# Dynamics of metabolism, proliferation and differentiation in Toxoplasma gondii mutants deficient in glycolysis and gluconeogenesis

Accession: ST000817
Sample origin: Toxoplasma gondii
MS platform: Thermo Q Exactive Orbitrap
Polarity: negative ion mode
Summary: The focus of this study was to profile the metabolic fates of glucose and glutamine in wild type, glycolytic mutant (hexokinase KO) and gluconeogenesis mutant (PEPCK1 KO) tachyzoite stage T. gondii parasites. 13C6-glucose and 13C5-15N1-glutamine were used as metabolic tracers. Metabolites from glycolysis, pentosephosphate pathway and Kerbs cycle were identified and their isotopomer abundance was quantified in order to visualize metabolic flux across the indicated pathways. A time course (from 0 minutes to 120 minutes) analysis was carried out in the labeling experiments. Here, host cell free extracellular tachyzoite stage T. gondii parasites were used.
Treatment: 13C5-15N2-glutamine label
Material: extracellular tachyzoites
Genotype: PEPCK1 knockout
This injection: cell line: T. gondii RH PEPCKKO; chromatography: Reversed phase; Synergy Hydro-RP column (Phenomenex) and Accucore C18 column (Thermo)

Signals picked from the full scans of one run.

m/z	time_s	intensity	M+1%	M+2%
221.800	632	2.4e5	-	-
207.050	632	1.4e5	-	-
180.861	634	1.3e5	-	-
191.945	637	1.4e5	-	-
430.861	637	6.1e4	-	-
508.876	638	6.2e4	-	-
514.894	639	6.9e4	-	-
318.872	640	8.8e4	-	-
128.877	641	3.4e5	-	-
215.075	642	1.1e5	-	-
225.113	642	1.0e5	-	-
112.998	642	9.2e4	-	-
237.091	643	9.1e4	-	-
182.859	643	6.2e4	-	-
146.045	644	7.7e4	-	-
232.914	645	3.2e5	-	-
271.098	647	8.6e4	-	-
225.795	647	2.1e5	-	-
237.110	647	1.5e5	-	-
289.129	648	7.3e4	-	-
216.132	648	9.5e4	-	-
248.097	649	6.2e4	-	-
183.847	650	1.6e5	-	-
193.839	650	6.5e4	-	-
347.244	651	9.2e4	-	-
128.877	651	3.0e5	-	-
219.042	654	1.1e5	-	-
344.979	654	2.6e5	-	-
403.153	654	6.0e4	-	-
280.983	655	1.2e5	-	-
413.182	655	9.5e4	-	-
225.149	655	1.6e5	-	-
333.192	656	1.6e5	-	-
711.221	657	1.9e5	-	-
178.948	657	1.5e5	-	-
447.188	657	1.7e5	29	-
189.076	657	7.1e4	-	-
131.070	658	3.0e5	-	-
213.015	658	8.9e4	-	-
372.134	658	6.2e4	-	-
275.114	658	6.0e4	-	-
300.135	658	8.4e4	-	-
310.164	658	1.8e5	-	-
278.153	658	1.5e5	-	-
401.088	659	9.4e4	-	-
371.205	660	8.1e4	-	-
112.998	660	8.5e4	-	-
513.102	660	1.8e5	-	-
528.275	660	1.4e5	-	-
223.097	660	9.1e4	-	-
397.221	660	7.7e4	-	-
459.068	661	7.3e4	-	-
469.096	661	1.5e5	36	-
537.084	662	7.3e4	-	-
161.035	662	6.7e4	-	-
503.073	662	6.6e4	-	-
227.071	662	8.4e4	-	-
150.041	663	7.3e4	-	-
459.067	667	6.0e4	-	-
215.075	668	1.0e5	-	-
205.071	668	7.3e4	-	-
152.034	668	1.4e5	-	-
302.899	668	8.9e4	-	-
112.998	669	7.9e4	-	-
401.088	672	1.5e5	24	-
211.061	673	7.1e4	-	-
227.128	674	3.2e5	-	-
429.164	676	6.2e4	-	-
361.177	676	1.7e5	-	-
439.193	676	1.3e5	-	-
433.176	676	8.9e4	-	-
403.143	676	7.6e4	-	-
431.229	677	1.3e5	27	-
128.958	679	1.1e5	-	-
280.140	679	8.0e4	-	-
296.890	680	8.8e4	-	-
353.234	680	8.2e4	-	-
377.140	681	6.5e4	-	-
160.975	682	1.3e5	-	-
124.893	682	6.1e4	-	-
332.093	682	1.1e5	-	-
112.998	682	7.4e4	-	-
290.874	683	7.4e4	-	-
287.089	685	6.4e4	-	-
179.070	687	1.2e5	-	-
112.998	687	8.4e4	-	-
269.140	688	7.4e4	-	-
251.126	689	7.5e4	-	-
303.145	689	6.2e4	-	-
123.901	689	1.1e5	-	-
362.941	691	6.6e4	-	-
216.937	691	9.2e4	-	-
244.061	692	3.4e5	-	-
219.042	693	6.3e4	-	-
333.113	694	7.7e4	-	-
327.164	695	8.9e4	-	-
712.224	695	6.8e4	-	-
386.860	696	7.1e4	-	-
256.192	696	6.0e4	-	-
153.018	696	9.2e4	-	-
309.207	698	6.3e4	-	-
327.218	698	1.4e5	-	-
150.946	698	1.0e5	-	-
463.162	699	1.4e5	-	-
533.225	700	1.5e5	36	-
289.069	702	6.5e4	-	-
394.976	703	3.0e5	-	-
330.980	703	7.0e4	-	-
221.081	703	2.1e5	-	-
449.151	704	7.3e4	-	-
329.233	704	2.0e5	-	-
351.124	706	1.7e5	26	-
227.793	706	7.4e4	-	-
341.095	706	3.6e5	22	34
215.075	706	7.8e4	-	-
148.949	706	2.0e5	18	-
356.924	707	6.6e4	-	-
249.113	708	6.7e4	-	-
199.133	708	8.6e4	-	-
387.287	708	3.1e5	26	-
300.902	708	2.4e5	-	-
317.233	711	1.7e5	25	-
166.050	711	1.2e5	-	-
112.998	711	7.2e4	-	-
779.208	713	6.7e4	-	-
159.978	713	1.1e5	-	-
179.902	713	6.3e4	-	-
294.886	715	7.3e4	-	-
234.911	715	1.2e5	-	-
370.887	716	6.1e4	-	-
371.292	716	1.2e5	-	-
225.149	717	8.7e4	-	-
146.960	717	3.5e5	-	-
187.133	717	2.2e5	-	-
112.998	717	7.8e4	-	-
188.035	718	9.8e4	-	-
358.861	720	6.7e4	-	-
372.902	721	1.7e5	-	-
315.182	721	6.1e4	-	-
400.240	722	7.0e4	-	-
389.208	722	1.5e5	-	-
461.208	722	7.7e4	-	-
367.226	723	2.5e5	19	33
449.151	723	8.6e4	-	-
243.947	723	7.6e4	-	-
399.237	723	3.5e5	-	-
467.224	723	8.6e4	-	-
251.035	723	6.1e4	-	-
189.931	723	1.8e5	-	-
239.129	724	6.7e4	-	-
426.968	725	1.8e5	-	-
436.878	725	8.9e4	-	-
240.928	725	8.9e4	-	-
209.045	725	6.7e4	-	-
127.003	725	6.4e4	-	-
537.001	727	9.0e4	-	-
173.045	727	6.7e4	-	-
447.134	728	2.4e5	-	-
305.118	729	6.9e4	-	-
219.051	729	6.0e4	-	-
265.142	730	2.7e5	16	-
193.086	730	1.1e5	-	-
333.130	730	7.8e4	-	-
285.207	730	7.2e4	-	-
228.903	731	6.8e4	-	-
154.897	733	1.3e5	-	-
128.034	733	9.8e4	-	-
304.914	733	2.9e5	-	-
249.153	733	9.7e4	-	-
255.770	733	6.0e4	-	-
384.936	733	1.1e5	-	-
459.345	733	6.9e4	-	-
328.904	733	8.5e4	-	-
154.932	734	7.5e4	-	-
225.796	734	3.0e5	-	-
350.104	734	3.4e5	-	-
226.966	735	2.3e5	-	-
459.106	735	1.9e5	-	-
391.119	735	3.3e5	-	-
446.906	736	1.3e5	-	-
392.120	736	8.4e4	-	-
374.907	736	8.2e4	-	-
351.107	736	7.2e4	-	-
294.953	736	1.1e5	-	-
285.150	736	7.8e4	-	-
381.090	737	1.1e5	-	-
143.107	737	2.2e5	-	-
270.208	737	1.6e5	-	-
136.931	738	8.8e4	-	-
111.044	739	7.9e4	-	-
619.261	740	1.0e5	47	-
341.179	740	6.9e4	-	-
188.035	740	8.1e4	-	-
255.160	740	6.5e4	-	-
253.144	741	2.8e5	-	-
174.084	741	1.2e5	-	-
198.922	741	8.6e4	-	-
134.874	741	1.8e5	-	-
112.998	741	9.0e4	-	-
449.164	741	8.6e4	-	-
